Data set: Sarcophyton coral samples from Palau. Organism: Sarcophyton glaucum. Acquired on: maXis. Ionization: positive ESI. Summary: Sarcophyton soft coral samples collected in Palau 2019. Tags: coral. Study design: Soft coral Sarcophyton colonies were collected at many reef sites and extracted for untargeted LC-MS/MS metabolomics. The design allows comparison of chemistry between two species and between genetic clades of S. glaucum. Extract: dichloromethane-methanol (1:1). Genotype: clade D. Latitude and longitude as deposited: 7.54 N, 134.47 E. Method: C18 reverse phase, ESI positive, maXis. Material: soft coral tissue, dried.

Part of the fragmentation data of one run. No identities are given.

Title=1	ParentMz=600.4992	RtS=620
121.074  13
161.110  20
253.179  18
281.177  20
299.190  15
341.194  16
531.434  28
539.403  13
597.446  100
598.455  61

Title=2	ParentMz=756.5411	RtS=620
320.139  5
584.392  4
644.413  6
696.521  8
697.530  3
753.540  10
753.620  3
754.553  4
754.624  5
756.538  100

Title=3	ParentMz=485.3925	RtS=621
123.051  8
125.070  4
165.104  5
197.058  4
209.067  4
483.246  4
483.287  6
485.392  100

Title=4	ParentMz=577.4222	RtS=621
321.170  10
323.185  6
325.203  4
339.182  4
351.168  5
463.299  22
464.302  7
574.459  3
575.427  100
577.423  69

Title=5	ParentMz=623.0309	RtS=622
323.187  14
367.217  17
393.962  12
455.984  10
475.988  16
477.987  23
540.005  78
558.016  23
621.450  25
623.031  100

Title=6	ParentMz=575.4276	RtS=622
191.011  2
321.173  6
322.177  1
339.181  1
351.168  4
352.173  2
463.298  25
464.302  7
573.445  3
575.428  100

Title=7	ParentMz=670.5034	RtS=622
147.987  1
334.115  2
446.247  7
447.249  1
542.487  1
558.375  17
559.379  7
667.516  4
668.526  2
670.503  100

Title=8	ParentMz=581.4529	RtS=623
322.175  7
323.186  20
324.196  5
325.202  32
326.204  8
327.218  14
329.235  5
578.428  24
579.438  99
581.452  100

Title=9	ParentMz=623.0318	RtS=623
367.215  38
393.965  16
413.975  13
455.984  13
475.992  15
477.986  22
540.006  72
558.014  30
621.446  14
623.032  100

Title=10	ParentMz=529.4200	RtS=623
117.931  2
158.939  3
193.067  2
212.144  5
245.138  2
271.151  3
416.320  2
527.306  3
527.399  4
529.420  100

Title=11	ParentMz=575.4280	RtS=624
321.169  5
323.188  4
339.188  2
351.173  4
463.301  21
464.303  8
572.502  2
573.448  9
573.496  3
575.427  100

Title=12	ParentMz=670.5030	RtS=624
147.989  2
381.351  3
417.306  3
446.250  9
558.375  23
559.376  7
563.357  3
667.508  17
668.519  10
670.503  100

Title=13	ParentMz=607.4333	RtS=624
123.053  1
177.070  2
341.201  1
351.185  16
352.185  4
352.388  1
353.199  3
604.491  1
605.457  3
607.433  100

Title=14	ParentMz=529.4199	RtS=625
149.069  3
226.935  3
271.155  3
276.257  5
283.249  6
293.123  3
301.195  6
379.177  3
527.401  12
529.422  100

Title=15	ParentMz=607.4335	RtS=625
119.055  1
149.071  2
171.094  1
177.070  3
310.298  1
351.184  28
352.189  6
353.200  2
605.455  2
607.433  100

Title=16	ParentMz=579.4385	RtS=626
297.191  2
321.172  2
323.186  5
325.204  6
337.169  2
464.309  2
576.431  11
576.479  3
577.424  18
579.439  100

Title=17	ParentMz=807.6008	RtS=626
193.067  1
360.203  1
383.357  1
527.350  1
572.490  1
803.586  1
804.608  3
805.592  5
805.662  4
807.601  100

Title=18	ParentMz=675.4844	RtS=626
161.109  3
381.343  4
417.303  10
418.305  3
451.230  3
563.354  15
564.358  4
672.541  3
673.542  54
675.482  100

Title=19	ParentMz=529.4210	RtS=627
95.055  2
121.077  1
151.048  1
199.129  1
271.151  1
283.249  1
301.202  1
429.329  3
527.411  2
529.421  100

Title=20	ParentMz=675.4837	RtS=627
147.093  3
149.107  3
381.340  4
417.302  13
418.306  3
563.356  9
564.357  3
672.521  3
673.541  100
675.481  56

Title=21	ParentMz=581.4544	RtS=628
159.092  2
322.173  3
323.190  6
325.203  10
327.213  3
474.310  3
578.425  48
578.511  8
579.436  48
581.453  100

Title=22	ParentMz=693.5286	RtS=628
317.235  1
335.245  1
353.217  1
411.265  4
412.263  1
651.474  1
690.502  1
691.467  1
691.541  1
693.530  100

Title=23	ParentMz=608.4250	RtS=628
165.068  4
171.096  4
325.205  12
326.206  5
351.183  28
353.196  5
355.214  7
605.451  23
606.451  9
608.430  100

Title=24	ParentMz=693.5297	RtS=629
411.267  4
412.268  1
651.483  1
691.500  1
693.530  100

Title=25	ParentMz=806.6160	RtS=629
803.615  1
804.614  1
806.615  100

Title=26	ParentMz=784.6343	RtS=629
259.228  18
276.255  100
277.258  22
328.311  20
424.374  19
586.553  30
587.558  14
604.564  18
605.570  11
766.619  15

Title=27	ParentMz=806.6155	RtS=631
184.053  1
496.329  1
738.569  2
739.574  1
803.622  2
804.562  1
804.622  1
804.654  1
806.616  100

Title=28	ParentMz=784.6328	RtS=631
259.228  27
276.255  100
277.258  14
294.269  18
328.310  18
424.373  17
586.557  27
587.561  19
604.563  14
766.628  10

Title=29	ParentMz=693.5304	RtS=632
411.268  4
412.272  1
631.528  1
651.477  1
690.522  1
690.573  1
691.463  2
691.517  2
691.578  1
693.531  100

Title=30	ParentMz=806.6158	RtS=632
210.167  2
343.174  2
614.539  2
738.563  5
739.578  3
741.582  2
802.615  2
803.620  5
804.584  3
806.616  100

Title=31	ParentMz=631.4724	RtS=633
327.219  100
328.224  11
560.503  53
561.504  30
571.498  8
627.969  17
628.491  30
628.542  13
629.474  17
629.508  29

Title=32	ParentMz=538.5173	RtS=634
252.253  11
253.256  2
256.248  3
264.254  100
265.258  20
266.263  2
282.267  18
283.270  4
520.508  2
536.609  5

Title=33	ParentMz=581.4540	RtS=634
264.253  10
276.219  8
323.186  13
325.205  26
327.217  10
578.342  5
578.429  36
579.344  7
579.438  95
581.456  100

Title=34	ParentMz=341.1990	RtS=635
105.043  5
161.109  5
209.070  5
339.182  14
339.333  5
339.660  5
341.199  100

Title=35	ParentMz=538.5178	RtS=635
252.253  10
253.258  3
256.249  2
264.254  100
265.258  19
266.260  1
282.267  15
283.268  3
520.505  3
536.610  3

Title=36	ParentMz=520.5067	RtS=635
252.254  9
253.256  3
264.254  100
265.258  23
266.260  2
282.266  13
295.143  2
296.322  3
517.369  5
518.373  4

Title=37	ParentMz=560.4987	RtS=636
167.083  2
175.129  2
277.127  2
303.186  3
430.324  2
435.347  5
520.254  2
557.455  18
558.455  11
560.497  100

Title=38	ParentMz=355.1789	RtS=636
209.064  5
353.181  10
355.180  100

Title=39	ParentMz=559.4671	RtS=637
95.055  2
123.016  3
175.089  2
327.218  3
328.221  8
430.339  5
435.342  4
556.440  2
557.454  42
559.469  100

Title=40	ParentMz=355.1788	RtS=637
123.066  6
189.064  5
310.343  5
337.158  4
353.165  12
353.356  5
355.178  100

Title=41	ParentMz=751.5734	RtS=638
95.055  1
361.266  4
362.267  1
392.285  1
469.309  3
470.308  1
748.565  1
748.636  2
749.600  1
751.572  100

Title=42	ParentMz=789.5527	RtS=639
279.074  9
297.085  3
617.407  2
677.421  4
678.427  4
729.533  7
786.051  6
786.589  18
787.594  15
789.552  100

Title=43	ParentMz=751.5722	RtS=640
361.265  2
469.310  3
470.314  1
748.596  1
748.634  1
749.591  1
751.572  100

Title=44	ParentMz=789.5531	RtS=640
279.072  11
297.084  7
617.404  4
677.424  6
678.430  3
729.532  9
730.534  5
786.590  15
787.588  10
789.553  100

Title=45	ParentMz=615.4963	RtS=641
173.114  1
289.164  1
359.225  2
559.465  1
612.464  2
612.524  1
613.355  1
613.475  7
613.560  1
615.496  100

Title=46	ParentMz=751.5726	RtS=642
361.264  1
392.283  1
469.309  3
470.305  1
597.452  1
709.522  1
748.634  1
749.580  1
751.572  100

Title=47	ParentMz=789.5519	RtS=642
279.072  12
297.084  9
617.403  5
677.426  4
678.434  3
729.531  9
730.534  6
786.588  11
787.589  10
789.552  100

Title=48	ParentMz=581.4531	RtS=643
267.106  3
281.290  2
323.186  6
325.207  5
327.221  11
328.222  3
515.441  4
535.447  3
579.439  27
581.453  100

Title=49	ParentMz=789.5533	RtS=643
207.082  4
279.073  22
297.084  11
617.405  6
677.426  5
729.531  10
730.532  6
786.588  12
787.594  10
789.552  100

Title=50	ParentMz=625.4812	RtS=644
475.988  4
540.003  13
558.011  4
559.469  6
565.458  12
566.461  4
622.029  87
623.033  20
623.473  3
625.480  100

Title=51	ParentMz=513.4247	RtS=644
137.030  1
209.056  1
256.248  2
283.248  2
284.256  1
356.379  2
357.383  1
510.588  2
511.399  1
513.426  100

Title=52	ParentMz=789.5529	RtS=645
233.065  4
279.073  21
280.076  4
297.084  17
677.423  4
729.533  10
730.534  5
786.586  11
787.590  7
789.554  100

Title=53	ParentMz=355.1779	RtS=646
91.022  5
119.057  5
217.062  5
353.160  14
355.181  100

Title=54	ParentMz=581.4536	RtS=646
209.057  3
253.183  3
276.220  3
325.206  11
327.217  7
513.426  13
564.534  5
579.267  4
579.436  25
581.453  100

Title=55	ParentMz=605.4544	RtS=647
321.171  8
322.177  2
325.198  1
327.219  2
339.181  3
348.276  2
602.557  1
603.411  3
603.491  4
605.453  100

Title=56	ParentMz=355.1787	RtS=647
166.113  5
273.138  5
311.336  5
353.159  8
353.194  6
355.179  100

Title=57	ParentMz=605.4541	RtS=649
321.173  9
322.178  3
323.184  3
327.217  3
347.250  3
348.279  4
602.554  4
603.414  4
603.498  17
605.453  100

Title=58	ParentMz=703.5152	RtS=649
286.132  3
304.143  2
322.155  3
350.149  2
434.284  2
479.256  4
591.385  15
592.390  6
701.532  2
703.514  100

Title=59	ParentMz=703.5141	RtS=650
322.157  1
350.150  1
462.279  1
479.260  4
480.260  1
591.387  15
592.390  6
593.388  1
701.570  1
703.513  100

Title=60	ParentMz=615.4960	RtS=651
177.070  2
205.026  2
241.078  2
289.161  2
356.068  1
557.449  2
612.520  3
613.425  3
613.480  6
615.496  100

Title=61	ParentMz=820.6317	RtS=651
348.130  3
355.178  3
490.194  3
586.518  3
759.534  7
760.538  4
816.683  2
817.602  4
818.600  7
820.631  100

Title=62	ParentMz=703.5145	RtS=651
304.143  1
322.154  1
350.152  1
479.257  4
480.259  1
591.386  16
592.391  5
593.387  1
701.568  1
703.514  100

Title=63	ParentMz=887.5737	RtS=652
531.236  11
559.233  10
591.260  100
592.263  42
593.267  10
608.263  14
609.270  49
610.272  17
869.560  10
887.574  23

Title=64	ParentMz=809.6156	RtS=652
527.354  2
807.619  1
809.615  100

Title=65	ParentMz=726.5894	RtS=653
104.078  14
181.029  27
181.061  17
235.041  19
253.056  100
309.121  19
327.133  15
441.255  50
685.434  42
723.549  23

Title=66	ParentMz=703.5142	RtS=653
434.287  1
461.248  1
479.259  5
480.263  1
591.388  18
592.390  6
593.397  1
701.528  1
701.567  1
703.514  100

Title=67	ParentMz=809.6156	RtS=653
527.356  2
583.260  1
806.625  1
807.628  1
809.616  100

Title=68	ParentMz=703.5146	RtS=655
175.127  1
255.196  1
311.266  2
479.254  4
495.264  2
591.387  19
592.395  6
700.583  2
701.564  7
703.515  100

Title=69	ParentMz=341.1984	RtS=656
197.057  6
209.061  8
296.324  7
297.324  5
339.145  6
339.188  21
339.329  5
341.197  100

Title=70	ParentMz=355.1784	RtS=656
111.051  4
230.125  4
297.139  4
353.163  8
355.178  100

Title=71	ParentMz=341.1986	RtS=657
131.062  5
203.134  4
298.261  4
339.182  23
341.198  100

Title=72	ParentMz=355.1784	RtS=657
216.912  5
353.160  8
353.193  4
355.179  100

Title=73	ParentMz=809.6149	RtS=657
149.108  4
210.165  3
409.382  3
555.217  3
583.260  6
745.599  3
806.597  7
806.672  3
807.620  11
809.616  100

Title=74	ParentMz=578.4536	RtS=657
196.075  100
197.079  10
223.108  3
271.162  3
294.231  4
309.211  3
327.222  4
575.406  6
576.426  6
578.453  51

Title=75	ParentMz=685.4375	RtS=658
685.438  100

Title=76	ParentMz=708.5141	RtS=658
439.198  11
495.263  82
496.266  27
551.327  100
552.330  35
607.391  97
608.395  42
609.398  11
663.456  78
664.458  38

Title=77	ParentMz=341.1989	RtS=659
121.073  5
209.058  6
339.136  6
339.179  19
339.334  6
341.200  100

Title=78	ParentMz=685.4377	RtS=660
685.437  100

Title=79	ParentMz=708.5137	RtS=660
439.199  14
495.263  89
496.266  26
551.327  100
552.331  39
607.391  97
608.394  42
663.455  75
664.459  39
665.463  9

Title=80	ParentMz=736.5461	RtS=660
74.061  100
607.397  10
669.540  41
670.548  19
733.445  8
733.506  9
733.535  10
733.599  8
734.576  7
736.542  11

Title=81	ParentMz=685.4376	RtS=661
685.438  100

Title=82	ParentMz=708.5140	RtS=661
439.199  16
495.263  86
496.266  31
551.327  100
552.331  40
607.391  93
608.395  44
609.397  8
663.455  71
664.458  37

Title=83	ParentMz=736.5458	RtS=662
74.062  100
551.322  12
607.394  9
669.542  39
670.551  16
733.523  7
733.581  20
734.542  8
734.588  8
736.546  13

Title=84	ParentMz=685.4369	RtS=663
685.437  100

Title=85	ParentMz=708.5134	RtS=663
439.198  13
495.263  81
496.265  28
551.327  100
552.331  39
607.391  87
608.394  34
663.455  66
664.459  31
665.463  8

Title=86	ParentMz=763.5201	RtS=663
101.040  100
102.045  6
102.098  10
196.073  6
201.143  2
707.497  3
760.580  7
760.645  25
761.583  7
761.648  17

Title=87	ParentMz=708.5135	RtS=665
439.196  13
495.262  97
496.265  25
551.327  90
552.331  47
607.390  100
608.395  47
639.493  10
663.453  72
664.457  42

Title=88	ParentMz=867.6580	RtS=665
585.393  1
591.259  10
592.262  3
593.272  1
796.524  1
797.532  1
800.608  1
864.644  1
865.646  1
867.657  100

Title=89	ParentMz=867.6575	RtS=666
585.399  1
591.260  2
592.265  1
796.535  1
797.525  1
863.684  1
864.641  1
865.551  1
865.643  1
867.657  100

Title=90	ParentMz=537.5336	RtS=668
264.255  1
281.282  17
282.266  100
283.270  23
284.272  2
299.293  17
300.295  4
537.532  3

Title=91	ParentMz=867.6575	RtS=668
389.179  1
390.190  2
592.267  1
767.557  1
796.529  1
796.612  1
797.550  2
864.649  2
865.637  3
867.657  100

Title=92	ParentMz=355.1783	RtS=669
211.132  6
223.075  5
311.349  5
353.162  8
355.179  100

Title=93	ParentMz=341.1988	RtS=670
107.058  5
157.078  5
238.102  5
339.132  5
339.184  42
341.200  100

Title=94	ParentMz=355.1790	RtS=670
209.062  5
353.136  6
353.172  7
355.177  100

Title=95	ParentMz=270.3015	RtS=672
85.068  3
102.097  4
184.187  4
186.202  28
187.204  4
226.238  19
227.245  3
230.121  3
268.246  4
270.300  100

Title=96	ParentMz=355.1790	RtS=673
123.017  9
193.061  5
295.135  5
353.119  5
355.178  100

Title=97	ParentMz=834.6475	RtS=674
128.117  2
226.936  3
355.178  2
769.599  1
820.639  1
831.120  2
831.618  5
832.106  1
832.636  3
834.648  100

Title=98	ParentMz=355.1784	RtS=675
90.946  7
327.181  5
353.162  13
355.178  100

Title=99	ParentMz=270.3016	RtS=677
72.044  2
100.046  2
102.098  2
158.166  2
186.202  36
187.209  2
226.235  19
268.246  4
270.302  100

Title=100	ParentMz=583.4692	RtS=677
269.170  11
279.217  3
282.265  6
299.295  3
327.218  100
328.221  19
329.225  4
581.287  3
581.457  7
583.468  3
